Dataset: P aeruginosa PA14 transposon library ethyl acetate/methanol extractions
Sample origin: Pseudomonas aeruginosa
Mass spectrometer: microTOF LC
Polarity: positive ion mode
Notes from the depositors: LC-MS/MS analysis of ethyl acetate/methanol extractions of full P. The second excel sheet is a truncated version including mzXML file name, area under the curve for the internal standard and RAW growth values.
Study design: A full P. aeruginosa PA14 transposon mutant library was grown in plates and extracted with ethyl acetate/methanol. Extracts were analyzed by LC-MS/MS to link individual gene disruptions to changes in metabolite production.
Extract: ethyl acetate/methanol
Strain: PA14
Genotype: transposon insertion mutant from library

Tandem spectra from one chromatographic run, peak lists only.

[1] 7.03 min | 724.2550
mz <- c(187.112, 226.960, 333.031, 359.049, 361.046, 377.058, 397.092, 399.073, 400.078, 415.105, 493.154, 549.213, 667.205, 668.206, 669.206, 683.234, 684.232, 685.229, 685.445, 686.236, 687.224, 722.358)
intensity <- c(0.023, 0.023, 0.053, 0.077, 0.024, 0.020, 0.026, 0.035, 0.027, 0.081, 0.020, 0.030, 0.113, 0.062, 0.036, 1.000, 0.373, 0.276, 0.023, 0.092, 0.024, 0.041)

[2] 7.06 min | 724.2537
mz <- c(226.952, 241.191, 287.105, 317.020, 319.149, 333.025, 349.056, 359.043, 377.053, 399.087, 401.070, 415.115, 433.116, 627.172, 667.200, 668.199, 669.199, 683.233, 684.232, 685.231, 686.231, 721.359)
intensity <- c(0.033, 0.049, 0.024, 0.024, 0.024, 0.027, 0.026, 0.094, 0.027, 0.045, 0.032, 0.061, 0.031, 0.062, 0.107, 0.051, 0.055, 1.000, 0.344, 0.463, 0.087, 0.045)

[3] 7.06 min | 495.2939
mz <- c(136.100, 279.200, 370.420, 393.309, 451.289, 452.287, 453.357, 455.367, 457.327, 469.361, 493.350, 495.297)
intensity <- c(0.079, 0.055, 0.082, 0.097, 0.079, 0.068, 0.071, 0.058, 0.063, 0.066, 0.042, 1.000)

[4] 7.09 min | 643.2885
mz <- c(159.066, 177.015, 194.046, 207.116, 216.926, 217.096, 232.169, 235.043, 250.183, 259.144, 260.170, 274.174, 301.074, 302.225, 308.150, 309.135, 324.898, 375.157, 399.339, 420.268, 433.928, 643.288)
intensity <- c(0.038, 0.033, 0.034, 0.040, 0.041, 0.036, 0.045, 0.058, 0.038, 0.037, 0.128, 0.032, 0.032, 0.029, 0.030, 0.056, 0.041, 0.027, 0.029, 0.037, 0.027, 1.000)

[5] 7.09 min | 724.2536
mz <- c(226.957, 241.191, 279.116, 333.037, 335.031, 359.046, 361.045, 399.075, 415.106, 417.110, 433.109, 549.214, 611.135, 667.202, 668.216, 669.197, 683.231, 684.232, 685.230, 686.234, 701.236, 722.369)
intensity <- c(0.020, 0.032, 0.043, 0.038, 0.029, 0.069, 0.042, 0.031, 0.069, 0.022, 0.032, 0.049, 0.026, 0.136, 0.039, 0.047, 1.000, 0.233, 0.381, 0.083, 0.022, 0.032)

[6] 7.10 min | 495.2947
mz <- c(158.962, 183.097, 195.095, 226.944, 260.171, 327.235, 361.311, 376.183, 433.835, 451.344, 452.356, 453.356, 454.808, 469.291, 474.192, 479.342, 492.366, 495.296)
intensity <- c(0.084, 0.079, 0.104, 0.052, 0.047, 0.069, 0.064, 0.087, 0.074, 0.067, 0.040, 0.064, 0.077, 0.079, 0.052, 0.062, 0.062, 1.000)

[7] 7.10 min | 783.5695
mz <- c(281.166, 391.279, 392.288, 393.295, 394.299, 413.265, 414.266, 415.272, 441.336, 511.257, 652.944)
intensity <- c(0.036, 0.161, 0.034, 1.000, 0.167, 0.605, 0.209, 0.028, 0.027, 0.022, 0.021)

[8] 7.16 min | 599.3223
mz <- c(175.061, 204.993, 217.095, 225.171, 235.043, 258.144, 260.163, 261.173, 262.170, 275.113, 287.183, 288.185, 365.661, 395.323, 411.170, 461.274, 466.216, 569.286, 588.614, 592.871, 596.007, 599.325)
intensity <- c(0.015, 0.007, 0.009, 0.007, 0.015, 0.009, 0.316, 0.050, 0.010, 0.007, 0.009, 0.012, 0.010, 0.007, 0.009, 0.007, 0.007, 0.008, 0.010, 0.007, 0.008, 1.000)

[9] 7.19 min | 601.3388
mz <- c(599.323, 601.339)
intensity <- c(0.563, 1.000)

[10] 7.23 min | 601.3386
mz <- c(90.970, 195.192, 226.943, 235.042, 241.219, 253.063, 288.184, 298.930, 311.705, 312.180, 335.728, 364.917, 395.182, 433.342, 495.282, 499.319, 524.600, 525.111, 598.478, 598.688, 599.319, 601.337)
intensity <- c(0.009, 0.009, 0.009, 0.007, 0.006, 0.012, 0.008, 0.007, 0.013, 0.005, 0.007, 0.008, 0.007, 0.008, 0.008, 0.006, 0.009, 0.007, 0.014, 0.008, 0.125, 1.000)

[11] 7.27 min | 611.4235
mz <- c(147.057, 149.042, 167.058, 226.950, 239.093, 244.169, 283.271, 295.151, 299.092, 300.067, 301.050, 303.022, 346.987, 355.050, 356.058, 421.979, 442.305, 470.325, 567.339, 608.562, 609.417, 611.422)
intensity <- c(0.114, 0.142, 0.063, 0.060, 0.228, 0.092, 0.073, 0.070, 0.079, 0.060, 0.070, 0.082, 0.095, 0.155, 0.120, 0.085, 0.070, 0.098, 0.066, 0.066, 0.139, 1.000)

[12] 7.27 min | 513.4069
mz <- c(130.157, 148.095, 168.073, 173.110, 211.085, 236.089, 258.159, 285.173, 288.162, 302.235, 346.168, 472.137, 475.251, 509.296, 510.315, 510.505, 511.405, 511.514, 513.407)
intensity <- c(0.066, 0.055, 0.070, 0.053, 0.239, 0.066, 0.061, 0.050, 0.055, 0.042, 0.050, 0.044, 0.057, 0.042, 0.053, 0.061, 0.101, 0.059, 1.000)
